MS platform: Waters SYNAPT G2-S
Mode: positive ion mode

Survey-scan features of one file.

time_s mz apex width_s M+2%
985 346.171 8.0e2 3 -
985 762.209 5.2e2 8 -
985 761.189 4.8e2 3 -
985 391.046 3.9e2 4 -
986 503.042 3.8e2 7 -
989 951.275 3.9e2 9 -
994 1131.276 6.4e2 2 -
994 104.998 4.7e2 2 -
994 113.003 4.5e2 7 -
994 459.465 4.4e2 13 -
994 609.043 4.2e2 9 -
995 836.211 3.7e2 4 -
995 514.525 8.3e2 15 -
995 605.048 6.5e2 9 -
996 537.159 6.1e2 4 -
996 550.619 5.2e2 5 -
998 687.192 6.2e2 10 34
998 448.043 5.6e2 2 -
998 986.265 4.1e2 2 -
998 711.052 3.8e2 10 -
998 947.271 7.2e2 4 -
999 1059.254 7.6e2 6 -
999 71.048 4.0e2 13 -
1002 515.527 5.0e2 30 -
1002 613.162 4.0e2 7 -
1003 1100.294 5.8e2 23 -
1003 605.046 5.7e2 8 -
1006 909.246 7.2e2 6 -
1006 874.239 4.4e2 10 -
1006 337.088 3.6e2 6 -
1012 660.044 3.6e2 9 -
1013 1061.270 3.9e2 16 -
1013 1134.280 7.4e2 19 -
1013 1174.309 5.3e2 4 -
1013 607.043 4.9e2 8 -
1014 984.247 7.0e2 9 -
1014 442.050 5.9e2 28 -
1015 284.325 6.7e2 32 -
1020 948.269 6.2e2 5 69
1020 230.101 4.3e2 9 -
